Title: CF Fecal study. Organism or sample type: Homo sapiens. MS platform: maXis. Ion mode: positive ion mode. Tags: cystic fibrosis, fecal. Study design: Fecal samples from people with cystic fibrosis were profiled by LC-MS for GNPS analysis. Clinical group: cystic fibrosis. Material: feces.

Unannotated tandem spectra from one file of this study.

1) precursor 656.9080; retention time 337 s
133.0853 100
656.9103 85
177.1102 78
124.0793 39
221.1356 27
146.0926 25
243.1481 20
102.0667 18
155.0974 18
317.7051 15
652.6500 14
652.8962 12
199.1262 12
295.6927 11
335.2189 11
265.1637 11
349.8918 9
353.2171 9
305.8648 9
339.7130 9
397.2416 9
159.0978 9

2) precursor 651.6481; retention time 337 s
133.0852 100
645.9012 66
649.9073 58
177.1109 51
646.1514 45
645.6516 37
102.0668 32
646.4042 26
146.0929 22
124.0797 21
155.0963 19
221.1376 18
199.1213 14
646.6537 12
265.1645 12
641.6448 11
641.8920 10
295.6904 9
646.8945 9
175.0958 8
647.1445 8
168.1052 7

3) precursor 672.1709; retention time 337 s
133.0856 100
672.1706 85
177.1111 48
667.9136 41
124.0794 37
102.0666 31
667.6635 30
668.1656 30
221.1373 18
668.4144 17
146.0928 16
155.0981 15
199.1221 8
668.6665 7
265.1628 7
168.1058 7
669.1575 7
243.1500 5
144.0735 5
175.0957 5
131.0697 5
668.9049 5

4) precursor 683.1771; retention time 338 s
683.1768 100
133.0850 87
177.1109 35
678.6672 34
678.9191 34
679.1692 31
124.0795 22
102.0668 18
146.0924 15
679.4192 15
155.0973 13
221.1367 10
679.6737 9
168.1050 7
679.9179 7
199.1221 6
680.4077 5
674.6588 5
674.4133 5
265.1618 4
674.9114 4
175.0977 4

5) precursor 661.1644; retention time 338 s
661.1655 100
133.0851 82
656.9056 57
177.1111 49
657.1589 49
124.0796 41
656.6539 37
102.0668 24
155.0974 23
657.4085 23
146.0923 21
221.1353 17
168.1052 10
652.4036 10
657.6617 10
652.6528 8
243.1516 7
131.0705 7
652.9033 7
314.8639 7
657.9073 6
265.1635 6

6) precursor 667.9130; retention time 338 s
133.0849 100
667.9116 64
177.1110 58
102.0671 39
124.0800 34
221.1365 27
155.0974 21
146.0936 14
663.4031 13
199.1234 12
265.1631 12
274.1794 12
243.1483 12
295.6884 11
663.9081 11
663.6580 10
349.8903 9
362.2278 9
117.0910 8
131.0700 8
287.1797 7
252.1646 7

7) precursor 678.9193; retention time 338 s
133.0848 100
177.1109 56
124.0792 51
678.9220 49
221.1366 29
102.0663 28
155.0968 27
146.0915 22
199.1230 13
265.1626 12
674.9176 11
295.6860 11
131.0681 10
178.1145 10
175.0930 10
243.1484 9
134.0869 8
111.0705 8
168.1051 8
317.7030 7
117.0901 7
674.6706 7

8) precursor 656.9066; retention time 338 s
133.0848 100
177.1101 99
656.9120 40
155.0968 37
124.0801 36
221.1343 33
265.1600 27
102.0659 24
199.1230 23
146.0939 23
243.1494 21
335.2143 18
131.0693 14
309.1918 13
652.6503 13
168.1039 13
393.9232 13
295.6876 12
361.7245 12
652.4047 12
175.0912 11
270.8343 11

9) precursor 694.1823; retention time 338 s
694.1848 100
133.0852 57
177.1107 35
689.9270 35
690.1774 25
689.6752 25
124.0792 23
102.0667 21
690.4281 14
221.1358 11
146.0922 11
155.0964 10
690.6780 8
690.9193 7
691.1693 6
199.1232 5
168.1040 5
131.0686 5
685.6686 4
243.1484 4
265.1629 4
685.4160 3

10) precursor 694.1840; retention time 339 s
694.1848 100
133.0854 92
177.1113 47
689.9287 28
124.0793 27
689.6756 25
102.0667 25
690.1777 22
146.0927 21
155.0972 18
690.4273 16
221.1373 11
199.1227 9
131.0687 7
168.1048 7
690.6799 7
134.0885 6
685.6687 6
117.0905 5
690.9276 5
265.1648 5
178.1131 5

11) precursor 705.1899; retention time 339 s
705.1910 100
133.0852 46
177.1113 39
700.9340 37
701.1838 24
124.0791 23
700.6834 20
102.0671 15
155.0968 14
701.4339 14
146.0921 12
221.1369 10
701.6873 8
199.1239 7
702.1712 5
168.1047 5
701.9282 4
696.6755 4
265.1618 4
696.4272 4
178.1142 3
309.1859 3

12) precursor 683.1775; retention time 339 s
683.1776 100
133.0853 75
177.1114 42
678.9196 41
679.1718 30
678.6675 27
102.0664 26
124.0788 25
679.4235 20
155.0977 20
221.1374 14
146.0920 14
679.6705 10
199.1230 10
131.0693 8
674.6614 7
680.1546 7
117.0894 7
134.0878 6
679.9195 6
265.1632 6
178.1148 5

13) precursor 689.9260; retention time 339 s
133.0846 100
689.9249 67
177.1107 65
102.0666 46
124.0788 30
221.1361 23
155.0978 18
146.0922 18
168.1053 15
265.1624 13
199.1233 12
667.9283 11
335.2145 10
175.0967 9
117.0901 9
131.0677 9
300.1822 9
685.4080 8
685.6741 8
309.1879 8
111.0680 8
243.1508 8

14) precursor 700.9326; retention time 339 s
133.0848 100
177.1109 98
700.9337 68
124.0793 40
146.0922 40
102.0664 39
221.1380 37
155.0976 32
243.1467 17
199.1236 16
131.0693 14
265.1609 14
295.6893 14
117.0905 14
168.1039 12
696.6775 11
696.9303 10
111.0725 10
339.7152 9
317.7014 9
349.8875 9
364.8918 9

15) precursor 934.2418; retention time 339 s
133.0853 100
934.2443 99
177.1104 87
221.1369 51
146.0909 31
124.0801 27
155.0978 27
168.1065 26
102.0657 24
190.1172 21
175.0961 19
199.1226 17
134.0882 14
222.1383 12
113.0550 12
117.0924 11
309.1876 10
166.0862 10
353.2159 10
243.1477 9
493.8146 9
159.0994 9

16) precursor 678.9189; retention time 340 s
133.0842 100
177.1108 47
124.0796 45
102.0663 29
146.0905 28
678.9203 27
155.0992 21
674.6765 16
335.2118 14
199.1237 14
295.6924 13
221.1373 12
265.1594 12
111.0684 11
349.8886 11
175.0986 11
674.9131 10
117.0867 9
388.2542 9
134.0878 9
274.1775 9
383.7399 9

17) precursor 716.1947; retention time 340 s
716.1988 100
133.0852 55
177.1109 28
711.9410 27
711.6906 19
712.1908 18
124.0795 16
102.0669 15
146.0929 14
712.4421 13
155.0972 12
221.1367 9
199.1227 6
131.0690 6
712.6926 5
168.1051 5
712.9328 4
111.0714 4
243.1505 4
134.0888 4
175.0957 3
117.0901 3

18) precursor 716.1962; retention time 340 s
716.1962 100
133.0853 76
177.1111 46
102.0663 29
711.9391 24
124.0797 24
712.1893 23
146.0921 21
155.0979 18
711.6887 17
221.1369 16
712.4401 14
199.1231 10
134.0881 8
117.0902 7
712.9327 6
131.0692 6
113.0592 6
175.0952 5
168.1056 5
178.1151 5
243.1486 5

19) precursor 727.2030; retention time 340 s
727.2029 100
133.0848 46
177.1109 30
722.9462 25
124.0787 16
723.1955 15
146.0924 14
722.6957 13
102.0661 11
723.4467 10
221.1362 10
155.0974 8
168.1047 8
723.6979 6
199.1229 4
723.9398 3
724.1857 3
724.4347 3
134.0877 3
265.1640 3
175.0938 3
144.0757 3

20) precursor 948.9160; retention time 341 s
948.9130 100
133.0851 85
177.1106 85
221.1358 42
155.0960 41
146.0921 34
124.0787 30
175.0928 21
166.0888 20
144.0737 17
168.1059 17
102.0657 17
113.0592 16
265.1617 15
199.1233 15
190.1171 14
131.0680 14
219.1229 13
178.1115 13
397.2413 12
309.1885 12
327.1948 10

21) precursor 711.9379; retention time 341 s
133.0842 100
177.1112 81
711.9411 35
124.0780 34
102.0655 30
146.0931 30
221.1359 26
168.1053 25
155.0973 21
199.1238 17
309.1883 13
243.1474 11
117.0903 11
178.1152 11
113.0576 10
230.1551 10
190.1168 10
131.0677 9
265.1623 9
707.9269 9
317.6988 9
361.7252 8

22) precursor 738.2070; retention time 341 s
738.2106 100
133.0847 51
177.1110 41
733.9521 17
124.0791 16
155.0973 14
734.2032 12
733.6983 11
146.0919 11
102.0659 10
221.1359 8
734.4518 8
199.1224 6
168.1049 5
131.0674 5
175.0942 5
734.9455 4
734.7032 4
134.0882 4
117.0905 4
243.1482 3
265.1624 3

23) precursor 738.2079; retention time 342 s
738.2081 100
133.0853 99
177.1110 44
124.0789 34
146.0919 26
733.9528 24
734.2005 21
102.0664 20
155.0978 18
221.1351 12
733.6992 11
199.1230 10
734.4496 10
117.0900 7
134.0871 7
131.0691 7
265.1628 5
175.0948 5
168.1053 5
178.1131 5
113.0574 4
734.6989 4

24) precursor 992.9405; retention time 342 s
133.0843 100
992.9446 83
177.1099 71
221.1342 27
124.0788 24
155.0958 17
243.1481 17
168.1030 14
219.1184 13
175.0948 12
199.1226 12
265.1622 11
131.0695 9
190.1157 9
309.1900 9
102.0651 9
117.0906 8
146.0921 8
159.0996 8
134.0879 7
113.0574 5
178.1145 5

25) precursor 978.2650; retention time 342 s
133.0844 100
177.1093 91
978.2708 72
221.1355 25
124.0810 20
199.1225 20
146.0912 19
175.0935 19
243.1473 16
155.0971 16
131.0697 13
113.0591 12
144.0756 11
102.0644 11
212.1295 11
168.1016 10
178.1130 10
161.1141 9
115.0699 8
219.1218 8
117.0859 8
188.0996 8

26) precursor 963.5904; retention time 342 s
133.0848 100
963.5945 60
177.1106 50
221.1354 21
155.0969 20
243.1465 18
190.1181 17
309.1902 17
124.0795 16
199.1229 16
168.1048 15
265.1637 12
166.0904 12
178.1156 10
144.0787 10
146.0903 9
212.1348 9
188.1026 9
102.0679 9
131.0663 9
353.2149 8
397.2363 8

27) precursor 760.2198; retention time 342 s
760.2198 100
133.0845 73
177.1106 46
124.0786 21
102.0665 18
756.2130 17
155.0975 13
755.9653 13
146.0914 13
221.1352 11
755.7117 11
756.4602 10
756.7186 7
168.1052 7
199.1227 7
117.0895 6
134.0862 5
265.1620 5
131.0679 4
178.1133 4
190.1160 3
175.0948 3

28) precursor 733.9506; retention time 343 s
133.0844 100
177.1107 60
102.0657 28
733.9533 26
146.0905 25
124.0779 24
155.0986 20
221.1355 16
199.1226 15
265.1610 11
168.1078 10
729.6890 10
339.7129 9
344.2180 9
190.1184 9
243.1498 9
131.0656 9
361.7247 8
397.2440 7
223.1516 6
178.1076 6
387.9899 6

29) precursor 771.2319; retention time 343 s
771.2316 100
133.0858 77
177.1120 49
124.0798 27
146.0931 21
102.0668 19
155.0982 18
221.1388 16
766.9731 15
767.2234 12
199.1243 12
168.1054 10
767.4746 9
766.7219 8
265.1659 7
175.0964 6
767.7234 6
131.0697 6
117.0909 5
178.1158 5
144.0752 4
243.1504 4

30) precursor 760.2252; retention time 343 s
760.2257 100
133.0856 72
177.1117 47
124.0794 33
146.0928 20
755.9645 19
155.0976 18
756.2175 17
102.0667 17
221.1378 14
199.1255 13
755.7159 12
756.4700 11
756.7130 9
168.1056 8
178.1148 7
265.1635 7
117.0904 6
134.0887 6
131.0697 6
243.1503 5
190.1189 5

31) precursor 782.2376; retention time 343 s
782.2399 100
133.0854 63
177.1114 37
124.0797 24
155.0982 14
777.9808 13
778.2303 13
102.0668 13
221.1391 11
146.0922 10
778.4762 10
168.1053 10
777.7267 8
199.1244 7
131.0699 5
778.7321 4
778.9841 4
134.0890 4
265.1648 3
144.0752 3
175.0965 3
779.2227 3

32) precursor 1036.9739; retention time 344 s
1036.9781 100
133.0857 99
177.1117 64
221.1368 28
155.0965 22
199.1239 20
146.0934 18
124.0791 14
131.0689 14
134.0876 11
175.0959 10
168.1077 9
117.0903 9
161.1154 9
309.1916 8
353.2173 8
210.1147 8
219.1221 8
243.1502 8
222.1397 7
265.1649 7
190.1180 7

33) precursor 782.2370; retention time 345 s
782.2369 100
133.0851 96
177.1111 53
124.0788 31
146.0921 27
102.0664 25
221.1378 21
155.0970 21
778.2294 16
777.9864 13
168.1058 12
199.1230 12
777.7308 10
778.4811 8
131.0685 8
190.1210 7
134.0887 7
243.1505 6
265.1640 6
113.0594 6
778.9782 5
778.7250 5

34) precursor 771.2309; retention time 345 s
133.0849 100
771.2312 99
177.1104 55
124.0787 37
102.0659 35
146.0929 28
155.0979 28
221.1377 21
168.1059 18
766.9733 16
767.4792 15
766.7230 12
131.0690 12
767.2157 10
199.1236 10
265.1595 10
243.1492 9
117.0918 8
767.7195 7
113.0580 7
175.0941 6
134.0866 6

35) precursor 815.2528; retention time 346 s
815.2520 100
133.0844 72
177.1097 37
155.0962 23
124.0786 23
221.1368 16
102.0664 15
146.0917 14
810.9977 13
199.1223 11
168.1037 9
175.0961 8
811.2348 8
811.4972 8
810.7393 8
117.0902 7
190.1161 6
811.7366 6
131.0677 5
265.1625 5
219.1191 5
134.0876 4

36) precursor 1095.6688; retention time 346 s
133.0844 100
1095.6689 98
177.1099 90
221.1356 36
146.0917 25
265.1608 22
124.0778 18
155.0957 16
199.1231 15
131.0685 15
175.0945 13
117.0884 11
102.0663 10
168.1042 10
166.0897 10
243.1482 9
397.2368 9
190.1177 9
353.2080 9
159.0990 8
134.0858 8
309.1874 8

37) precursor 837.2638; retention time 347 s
133.0842 100
837.2651 97
177.1104 54
124.0789 28
155.0965 28
146.0913 22
221.1364 16
199.1228 14
102.0661 13
168.1051 10
833.0087 10
134.0883 9
833.2590 9
833.5094 8
117.0910 7
190.1171 7
265.1610 7
131.0696 7
309.1913 6
144.0746 5
166.0878 5
175.0966 5

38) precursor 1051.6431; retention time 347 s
133.0841 100
177.1102 50
1051.6459 27
265.1606 19
221.1366 17
155.0946 16
131.0658 16
199.1218 15
243.1482 15
124.0790 15
146.0908 13
144.0744 13
175.0941 12
134.0871 11
117.0884 11
188.0997 10
219.1199 9
309.1900 9
397.2389 9
168.1010 8
200.1269 8
485.2888 8

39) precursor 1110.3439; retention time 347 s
133.0842 100
177.1101 98
1110.3456 71
221.1362 39
117.0909 19
199.1219 18
265.1617 18
134.0859 17
190.1175 16
155.0963 15
124.0781 15
131.0697 14
175.0940 14
243.1471 14
146.0900 14
219.1195 13
168.1048 13
188.1001 11
201.1077 11
397.2390 10
212.1310 10
309.1871 10

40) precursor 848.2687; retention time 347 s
133.0844 100
848.2690 95
177.1097 76
124.0788 35
155.0964 30
221.1354 28
102.0661 25
146.0913 24
168.1048 16
199.1216 15
844.0167 13
309.1874 12
844.2604 12
190.1164 10
175.0929 10
843.7628 10
265.1640 9
117.0893 9
844.5072 9
113.0572 8
134.0870 8
144.0746 7

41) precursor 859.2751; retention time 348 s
859.2768 100
133.0839 97
177.1094 73
155.0967 29
124.0788 28
221.1352 28
146.0903 21
199.1223 20
168.1040 16
102.0654 14
190.1154 13
131.0687 10
134.0865 10
855.0199 9
855.2717 9
117.0888 9
855.5175 8
309.1854 7
855.7686 7
854.7747 6
159.0986 6
175.0923 5

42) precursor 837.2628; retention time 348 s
837.2631 100
133.0840 88
177.1087 63
146.0907 36
102.0653 33
155.0965 29
221.1358 20
124.0777 20
131.0683 14
168.1036 14
134.0862 12
199.1217 11
175.0911 10
265.1622 10
117.0880 10
190.1152 10
178.1134 9
833.2565 9
212.1242 8
243.1479 7
833.0103 7
833.4973 7

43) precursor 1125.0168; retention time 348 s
133.0843 100
177.1101 89
1125.0096 55
221.1347 34
175.0952 23
265.1609 21
243.1468 13
113.0594 12
199.1207 12
219.1216 12
117.0888 12
353.2101 9
309.1852 9
168.1031 9
397.2344 8
134.0877 8
146.0910 8
131.0668 8
190.1172 8
212.1279 8
245.1354 7
155.0969 7

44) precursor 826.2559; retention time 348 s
826.2560 100
133.0843 84
177.1083 75
155.0956 37
146.0905 34
124.0779 32
221.1331 27
168.1024 20
102.0649 20
822.0004 16
175.0940 15
199.1219 13
822.4962 13
822.7451 11
131.0696 10
265.1590 9
166.0847 9
309.1884 8
134.0854 8
190.1178 8
427.7679 7
243.1443 7

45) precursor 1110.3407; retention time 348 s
133.0836 100
177.1099 78
221.1348 42
1110.3456 37
168.1015 25
243.1478 24
146.0912 23
175.0933 23
199.1220 22
219.1221 19
117.0872 19
265.1591 16
353.2144 15
134.0862 14
159.0952 14
113.0569 13
155.0965 13
190.1167 13
309.1896 13
157.0837 12
131.0684 12
102.0634 12

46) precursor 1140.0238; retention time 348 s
177.1088 100
133.0837 95
221.1353 48
1140.0265 37
131.0672 16
199.1229 16
117.0882 14
178.1163 12
124.0797 12
175.0943 11
265.1603 11
243.1479 11
146.0933 10
219.1170 10
155.0960 10
159.0987 9
168.1054 9
161.1151 9
397.2377 7
190.1157 7
144.0722 7
188.0992 7

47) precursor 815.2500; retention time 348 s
133.0836 100
177.1090 67
815.2493 57
155.0957 37
102.0665 30
221.1376 29
146.0908 17
124.0788 17
168.1043 15
199.1236 14
309.1906 12
131.0673 10
117.0884 9
811.2390 9
811.7250 8
175.0988 8
243.1486 8
265.1604 8
144.0718 7
415.2533 7
812.0027 7
134.0837 7

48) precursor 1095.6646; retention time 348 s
133.0837 100
177.1110 82
1095.6653 59
221.1362 30
155.0961 17
131.0678 17
117.0884 16
146.0912 16
157.0826 13
178.1115 12
144.0735 12
175.0934 11
168.1038 11
327.1934 11
353.2103 11
199.1187 11
243.1481 10
222.1402 10
124.0799 9
265.1600 9
134.0889 9
166.0868 9

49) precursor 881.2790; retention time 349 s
133.0834 100
881.2798 67
177.1079 54
221.1327 25
124.0768 24
155.0942 23
102.0649 21
146.0900 20
168.1015 15
199.1202 13
134.0860 13
190.1151 11
175.0928 10
131.0666 8
117.0885 7
265.1588 7
877.2695 6
113.0572 5
161.1125 5
243.1491 5
178.1106 4
353.2087 4

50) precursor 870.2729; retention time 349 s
870.2746 100
133.0828 96
177.1077 85
221.1332 34
146.0905 32
124.0773 31
199.1192 27
102.0636 26
155.0947 21
168.1013 14
175.0903 13
309.1839 10
190.1169 9
265.1581 9
115.0711 9
117.0881 9
131.0660 9
219.1163 7
134.0876 7
866.5078 7
867.0217 7
866.0131 6

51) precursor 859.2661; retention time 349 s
859.2667 100
133.0827 96
177.1071 81
221.1338 54
155.0957 34
146.0886 29
124.0770 26
102.0645 23
199.1185 21
168.1003 15
265.1570 14
243.1455 14
117.0880 13
854.7562 12
175.0914 12
131.0665 11
113.0578 11
855.7494 9
219.1158 9
178.1111 9
190.1183 9
134.0855 8

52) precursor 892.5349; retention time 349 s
133.0826 100
892.5402 69
177.1074 66
124.0768 37
221.1328 24
146.0892 22
155.0949 21
168.1028 20
199.1205 14
134.0871 12
102.0646 11
190.1152 10
265.1609 9
131.0666 8
178.1129 8
175.0910 8
888.0330 8
888.2769 7
117.0876 7
243.1449 7
222.1372 7
212.1266 7

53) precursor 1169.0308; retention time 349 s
177.1076 100
133.0826 85
221.1335 43
1169.0306 41
175.0916 17
146.0886 15
265.1569 15
155.0935 15
117.0879 14
190.1157 14
243.1417 13
199.1191 13
124.0774 12
131.0673 12
161.1118 10
168.1013 10
309.1833 9
219.1150 9
178.1121 9
353.2071 8
252.1571 8
134.0874 8

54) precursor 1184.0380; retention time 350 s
133.0832 100
177.1078 68
221.1325 41
1184.0532 34
146.0887 19
131.0667 18
265.1559 15
199.1192 14
155.0943 11
397.2266 11
117.0874 10
168.0989 10
175.0912 10
309.1837 10
166.0816 9
188.0965 9
124.0783 9
159.0973 9
212.1267 9
178.1102 8
190.1166 8
263.1420 8

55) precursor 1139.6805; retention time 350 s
133.0826 100
177.1069 83
1139.6830 47
199.1194 40
221.1326 40
265.1598 22
175.0909 21
243.1447 20
102.0662 19
146.0907 17
309.1819 15
159.0927 15
124.0764 15
188.0945 15
178.1114 14
117.0877 13
157.0804 13
155.0930 13
134.0848 12
353.2078 11
222.1343 10
219.1170 9

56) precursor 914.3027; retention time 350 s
133.0834 100
177.1090 62
914.3056 54
221.1337 34
102.0648 25
155.0959 24
124.0779 23
146.0909 19
199.1221 17
168.1028 17
113.0565 13
117.0896 11
178.1128 10
219.1180 10
134.0862 9
131.0680 9
159.0954 9
175.0942 8
212.1296 7
353.2131 7
265.1603 6
910.2937 6

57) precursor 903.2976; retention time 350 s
133.0827 100
177.1079 51
903.2941 49
221.1339 28
102.0640 24
146.0904 21
155.0956 18
124.0780 17
265.1600 13
199.1191 12
175.0926 11
168.1045 8
222.1380 7
161.1112 6
134.0857 6
219.1161 6
190.1169 6
157.0820 6
117.0912 5
309.1822 5
899.0422 5
243.1461 4

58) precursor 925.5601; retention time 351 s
133.0832 100
925.5621 75
177.1083 72
199.1202 29
221.1339 27
155.0951 24
146.0907 23
124.0774 21
102.0654 18
265.1605 17
168.1028 13
117.0889 13
131.0685 12
219.1166 11
134.0862 9
243.1464 8
113.0584 8
175.0935 8
309.1793 6
159.0972 6
161.1133 6
166.0868 6

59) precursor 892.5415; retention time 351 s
133.0827 100
177.1084 87
146.0902 44
892.5326 41
124.0779 40
221.1330 37
155.0950 27
265.1569 18
168.1026 18
190.1129 17
131.0679 16
199.1216 16
175.0905 13
888.2836 13
212.1270 10
888.5585 10
353.2138 9
219.1153 9
159.0969 9
134.0869 8
161.1098 8
188.0956 8

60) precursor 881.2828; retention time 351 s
133.0833 100
177.1084 80
881.2833 60
155.0950 30
102.0656 30
146.0907 29
124.0778 25
199.1200 25
221.1333 25
168.1020 21
190.1151 20
175.0935 19
265.1633 13
309.1877 8
877.2791 8
159.0962 7
131.0660 7
243.1433 7
210.1130 7
267.1883 6
134.0862 5
353.2085 5

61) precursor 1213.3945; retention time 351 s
133.0826 100
177.1092 61
221.1339 32
1213.3958 28
265.1600 18
243.1470 18
146.0892 16
175.0937 16
309.1843 14
131.0674 13
199.1215 13
159.1001 12
219.1189 12
168.1048 11
155.0954 10
102.0610 9
117.0872 8
134.0865 7
115.0723 7
397.2300 7
201.1078 7
353.2080 7

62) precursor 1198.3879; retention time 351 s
133.0828 100
177.1088 91
221.1329 41
1198.3879 33
175.0945 24
199.1205 23
146.0874 18
166.0851 17
155.0940 15
353.2100 14
168.1054 13
113.0585 12
115.0740 12
159.0978 12
265.1608 11
243.1431 11
222.1396 11
309.1895 11
131.0671 10
219.1184 10
117.0886 9
220.8098 9

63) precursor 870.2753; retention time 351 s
177.1083 100
133.0839 74
124.0784 39
221.1353 30
199.1213 26
870.2729 26
102.0643 26
146.0905 22
155.0952 21
168.0989 19
175.0924 16
219.1180 15
190.1124 13
131.0664 12
193.7778 11
159.1016 10
265.1583 10
111.0676 10
144.0747 9
113.0581 9
178.1135 9
134.0857 9
